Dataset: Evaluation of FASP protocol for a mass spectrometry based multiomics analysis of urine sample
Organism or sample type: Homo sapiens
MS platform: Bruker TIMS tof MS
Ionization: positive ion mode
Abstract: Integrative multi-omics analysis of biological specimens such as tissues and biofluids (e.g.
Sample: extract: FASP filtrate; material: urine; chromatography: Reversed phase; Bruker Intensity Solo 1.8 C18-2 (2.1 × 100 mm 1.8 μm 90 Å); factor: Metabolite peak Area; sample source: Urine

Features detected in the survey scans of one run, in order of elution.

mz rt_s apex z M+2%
299.158 748 1.9e3 1 -
368.111 748 1.9e3 - -
432.259 749 1.8e3 - -
251.124 750 5.7e3 - -
607.358 751 2.1e3 1 -
563.332 752 3.7e3 1 -
558.377 752 1.9e3 - -
519.307 753 5.8e3 1 6
297.163 753 2.3e3 1 -
514.352 753 2.7e3 1 -
470.326 754 3.1e3 1 -
475.281 754 7.8e3 1 7
387.230 754 5.3e3 1 7
426.301 754 1.7e3 - -
431.255 755 7.1e3 - -
291.116 755 4.0e3 1 -
332.327 757 4.2e3 1 -
284.327 757 2.0e3 - -
419.235 757 1.9e3 1 -
245.075 760 2.8e3 - -
227.101 776 8.0e3 - -
311.181 776 3.4e3 1 -
435.193 777 3.3e3 1 -
187.109 777 2.9e3 1 -
375.209 786 4.1e3 1 -
398.059 787 2.3e3 - -
376.077 788 4.8e3 1 -
296.122 788 3.3e3 - -
438.191 791 2.4e3 - -
453.161 795 5.7e3 1 -
437.187 796 8.9e3 - -
415.205 796 2.4e3 - -
288.250 799 2.7e3 - -
239.158 799 2.4e3 - -
310.231 805 4.7e3 1 -
194.115 805 2.6e3 - -
221.148 809 2.3e3 - -
269.075 812 3.1e3 1 -
502.286 813 6.8e3 1 -
318.236 819 3.3e3 1 -
219.171 819 1.9e3 1 -
397.289 826 2.3e3 - -
337.070 845 1.7e3 - -
320.252 847 2.5e3 1 -
441.315 849 3.0e3 - -
320.252 862 3.3e3 - -
328.220 862 2.3e3 1 -
355.099 862 3.4e3 - -
398.059 863 2.6e3 - -
197.093 864 2.2e3 - -
296.122 866 2.6e3 1 -
376.078 866 4.8e3 - -
200.198 867 5.0e3 1 -
496.333 877 2.2e3 1 -
480.302 880 3.4e3 - -
445.050 881 2.3e3 1 -
405.058 883 2.0e3 - -
289.150 886 5.4e3 1 -
467.032 888 4.2e3 - -
299.158 888 3.7e3 - -
318.236 897 2.8e3 1 -
351.173 899 2.0e3 - -
816.690 900 1.8e3 - -
204.136 901 5.2e3 1 -
235.166 913 2.4e3 - -
413.131 914 3.6e3 - -
315.132 918 3.0e3 1 -
221.114 918 3.2e3 - -
385.829 920 2.6e3 - -
338.337 923 1.8e3 - -
405.255 929 2.4e3 1 -
802.584 930 1.8e3 - -
361.230 932 3.9e3 - -
277.176 932 3.4e3 - -
317.204 933 2.0e3 - -
184.071 935 3.6e3 - -
281.168 935 4.0e3 - -
398.837 935 3.3e3 - -
399.341 943 1.8e3 - -
411.088 945 2.3e3 - -
478.323 945 1.8e3 - -
320.252 947 3.0e3 1 -
335.121 949 2.2e3 - -
789.665 952 1.7e3 - -
57.069 953 2.0e3 - -
149.021 959 2.0e3 - -
398.335 960 6.1e3 - -
385.327 960 4.5e3 - -
759.626 964 2.0e3 - -
799.658 970 2.7e3 - -
814.676 974 8.5e3 - -
815.684 979 4.1e3 - -
734.559 979 2.0e3 - -
551.348 980 1.9e3 - -
507.323 985 2.3e3 - -
788.661 995 4.9e3 - -
785.642 1001 3.2e3 1 -
796.515 1003 2.2e3 - -
801.672 1004 2.1e3 - -
822.547 1005 2.5e3 - -
425.209 1008 4.2e3 1 -
467.032 1008 3.0e3 - -
757.611 1012 1.8e3 - -
811.657 1013 4.3e3 - -
309.200 1014 2.2e3 1 -
849.531 1015 1.7e3 - -
812.661 1018 2.5e3 - -
788.599 1018 5.5e3 - -
731.596 1019 5.1e3 - -
359.121 1019 4.7e3 1 18
744.578 1020 1.7e3 - -
732.600 1021 3.0e3 - -
517.365 1025 3.2e3 1 -
768.579 1025 4.4e3 - -
494.560 1026 2.3e3 - -
789.605 1026 2.1e3 - -
473.339 1027 5.4e3 1 -
746.559 1027 2.2e3 - -
485.106 1028 4.4e3 1 31
846.626 1029 1.9e3 - -
811.591 1030 3.6e3 - -
430.317 1030 2.1e3 - -
772.574 1030 2.0e3 - -
730.528 1030 1.7e3 - -
429.313 1031 7.5e3 - -
341.262 1035 8.9e3 1 -
297.236 1037 4.9e3 1 -
828.541 1037 1.7e3 - -
874.542 1038 3.0e3 - -
762.581 1038 4.0e3 - -
848.528 1040 3.8e3 - -
836.658 1040 3.6e3 - -
800.569 1040 1.8e3 - -
795.057 1043 3.7e3 - -
663.457 1043 1.7e3 - -
812.602 1043 2.7e3 - -
226.948 1043 2.4e3 - -
850.542 1044 2.4e3 1 -
848.564 1044 1.8e3 1 -
753.578 1045 2.5e3 - -
619.431 1046 3.7e3 1 11
809.639 1046 3.5e3 - -
725.546 1046 3.0e3 - -
810.587 1047 7.5e3 - -
835.655 1047 6.1e3 - -
809.072 1047 2.1e3 1 -
809.103 1047 1.7e3 - -
832.571 1048 4.6e3 - -
756.543 1048 3.0e3 1 -
810.643 1048 2.1e3 - -
876.557 1049 2.9e3 - -
834.586 1049 2.8e3 - -
796.569 1050 2.3e3 - -
576.408 1051 2.1e3 1 -
570.450 1051 1.8e3 - -
531.380 1052 8.1e3 1 -
526.425 1052 3.3e3 - -
638.600 1052 3.2e3 1 -
833.575 1052 2.8e3 - -
790.560 1053 3.4e3 - -
808.096 1053 2.0e3 - -
764.546 1053 1.9e3 - -
833.639 1053 1.8e3 - -
794.555 1054 5.4e3 - -
822.534 1054 2.0e3 - -
791.564 1055 1.8e3 - -
766.561 1055 2.1e3 1 -
483.027 1055 1.8e3 - -
415.037 1056 7.4e3 1 64
769.582 1056 2.7e3 - -
575.405 1056 5.4e3 - -
522.590 1057 5.9e3 - -
794.049 1057 2.8e3 - -
482.399 1057 2.9e3 - -
807.057 1057 2.1e3 - -
796.064 1058 2.7e3 - -
742.564 1058 2.4e3 1 -
808.064 1059 2.6e3 - -
523.594 1059 2.5e3 - -
782.049 1060 2.1e3 - -
837.665 1060 1.7e3 - -
488.357 1060 3.6e3 - -
444.332 1061 3.9e3 - -
795.561 1061 4.1e3 - -
794.593 1061 2.2e3 - -
659.278 1062 2.4e3 1 -
311.251 1065 4.5e3 - -
805.545 1066 2.3e3 - -
793.547 1067 2.9e3 - -
378.329 1069 3.2e3 1 -
804.540 1072 3.2e3 - -
719.547 1075 2.1e3 - -
256.260 1076 3.0e3 - -
469.307 1076 2.0e3 - -
719.531 1081 1.9e3 - -
425.282 1083 2.2e3 1 -
481.307 1084 2.0e3 1 -
282.275 1088 3.2e3 1 -
705.562 1090 2.4e3 - -
667.634 1090 2.2e3 1 -
301.071 1091 1.7e3 1 -
575.097 1091 6.5e3 1 36
666.630 1091 4.9e3 - -
371.096 1091 4.1e3 - -
372.096 1091 2.2e3 - -
355.065 1092 1.7e3 - -
633.446 1093 3.0e3 - -
589.421 1094 4.4e3 - -
584.465 1095 1.9e3 1 -
551.625 1097 2.1e3 - -
590.424 1097 1.8e3 - -
688.562 1098 3.6e3 - -
545.395 1099 6.0e3 - -
719.544 1099 2.5e3 - -
399.206 1099 4.5e3 1 12
702.541 1099 3.7e3 - -
550.621 1100 4.2e3 - -
480.357 1100 2.5e3 - -
501.370 1101 9.7e3 1 8
414.321 1102 3.6e3 1 -
496.414 1103 2.7e3 - -
458.346 1104 4.3e3 1 -
370.295 1104 2.6e3 1 -
540.440 1104 2.5e3 - -
274.270 1104 5.4e3 - -
325.267 1105 3.1e3 1 -
563.436 1106 2.4e3 1 -
369.346 1107 4.2e3 - -
367.331 1109 4.2e3 1 -
391.219 1110 2.2e3 - -
719.530 1111 2.0e3 - -
408.303 1111 1.9e3 1 -
526.424 1111 1.7e3 - -
424.391 1114 4.8e3 - -
708.619 1114 2.6e3 - -
46.065 1115 3.6e3 - -
370.350 1115 1.8e3 - -
250.174 1117 2.1e3 - -
487.459 1118 3.1e3 - -
398.321 1119 1.7e3 - -
406.247 1120 8.1e3 1 7
663.562 1125 1.7e3 - -
546.394 1125 3.2e3 1 -
539.291 1126 2.7e3 1 17
393.201 1127 4.0e3 1 17
172.113 1127 5.7e3 1 -
455.122 1127 4.1e3 1 65
60.044 1127 2.6e3 - -
422.298 1129 2.4e3 1 -
384.342 1129 2.4e3 1 -
371.096 1141 3.1e3 1 -
649.115 1142 6.2e3 1 51
628.186 1142 4.1e3 1 37
656.217 1142 3.8e3 1 49
609.444 1151 2.6e3 - -
473.096 1151 8.4e3 1 -
230.245 1151 2.7e3 - -
450.357 1163 1.8e3 - -
468.414 1167 3.1e3 1 14
444.404 1167 2.3e3 - -
449.354 1168 6.5e3 - -
413.131 1175 3.5e3 - -
284.291 1185 2.2e3 1 -
46.065 1191 2.5e3 - -
483.026 1192 4.1e3 - -
447.338 1193 2.8e3 - -
855.194 1195 3.8e3 - -
856.195 1196 3.3e3 1 -
429.234 1198 3.0e3 1 -
391.278 1198 2.4e3 - -
725.131 1201 2.4e3 1 -
730.234 1201 1.9e3 1 55
723.132 1203 4.1e3 1 -
702.203 1203 2.4e3 1 61
453.327 1205 3.2e3 - -
719.544 1208 2.8e3 1 -
719.534 1210 2.3e3 - -
466.386 1212 4.9e3 - -
289.122 1213 2.9e3 - -
261.127 1214 7.7e3 - -
304.295 1214 2.6e3 - -
447.266 1217 3.4e3 - -
333.147 1218 2.0e3 - -
376.249 1219 6.2e3 - -
420.274 1219 4.6e3 - -
349.178 1219 1.9e3 1 -
491.291 1220 2.2e3 - -
708.501 1220 1.8e3 - -
305.153 1222 3.9e3 - -
651.487 1224 2.1e3 - -
301.071 1224 3.2e3 - -
719.544 1226 2.6e3 - -
717.531 1227 3.0e3 - -
699.522 1228 8.7e3 - -
726.629 1228 1.9e3 - -
463.297 1229 7.0e3 1 -
700.526 1230 4.5e3 - -
727.552 1231 2.6e3 - -
719.544 1232 2.8e3 - -
250.174 1236 2.4e3 - -
217.102 1236 3.9e3 - -
719.532 1237 2.3e3 1 -
744.551 1238 1.9e3 - -
404.243 1240 1.8e3 - -
718.535 1240 1.7e3 - -
441.291 1247 6.0e3 - -
734.567 1247 2.0e3 - -
339.340 1248 8.6e3 - -
741.532 1248 2.0e3 - -
371.157 1249 1.8e3 - -
688.561 1250 4.5e3 1 -
442.295 1250 2.0e3 - -
507.322 1255 3.1e3 - -
771.600 1256 3.0e3 1 -
403.240 1257 5.8e3 - -
331.220 1257 5.4e3 - -
245.096 1257 3.2e3 - -
719.532 1258 2.8e3 - -
719.541 1259 2.6e3 - -
705.560 1260 4.5e3 - -
270.974 1260 2.2e3 - -
517.364 1260 2.1e3 - -
743.548 1263 3.3e3 - -
784.175 1263 2.4e3 1 22
563.436 1264 4.8e3 1 14
733.564 1264 4.1e3 - -
781.176 1264 8.7e3 1 -
721.564 1264 6.0e3 1 -
265.959 1264 3.5e3 - -
798.151 1264 1.7e3 1 55
352.892 1266 1.7e3 - -
780.540 1266 7.2e3 1 -
306.890 1266 5.2e3 - -
304.890 1266 4.7e3 - -
220.931 1266 4.2e3 - -
835.654 1266 4.1e3 1 -
415.147 1266 3.5e3 - -
725.543 1266 3.4e3 1 -
38.963 1266 3.1e3 - -
832.569 1266 2.8e3 1 -
874.541 1266 2.6e3 1 -
876.558 1266 2.6e3 1 -
804.540 1266 2.5e3 1 -
809.640 1266 2.3e3 1 -
850.543 1266 2.1e3 1 -
753.578 1266 2.0e3 1 -
413.131 1266 2.0e3 - -
848.527 1266 1.9e3 1 -
411.764 1267 2.8e3 - -
768.578 1267 2.0e3 1 22
758.559 1267 8.8e3 1 -
813.672 1267 6.6e3 1 25
478.322 1267 4.5e3 1 -
731.596 1267 4.0e3 1 17
787.657 1267 3.7e3 1 -
412.771 1267 2.5e3 2 -
506.353 1267 2.4e3 1 -
426.313 1267 2.3e3 1 -
811.656 1267 2.1e3 1 -
57.934 1268 2.8e3 - -
398.335 1268 1.8e3 2 -
72.936 1276 4.2e3 - -
217.102 1276 1.8e3 - -
61.039 1277 3.6e3 - -
210.965 1278 2.0e3 - -
397.289 1283 2.6e3 - -
485.340 1289 2.6e3 - -
283.171 1298 1.9e3 - -
218.020 1299 2.9e3 - -
202.997 1299 1.9e3 - -
55.934 1302 4.2e3 - -
220.036 1302 3.1e3 - -
239.145 1302 2.3e3 - -
282.275 1302 1.8e3 1 -
238.010 1306 2.1e3 - -
174.031 1307 1.8e3 - -
158.972 1310 2.6e3 - -
177.990 1311 1.8e3 - -
261.127 1606 2.1e3 - -
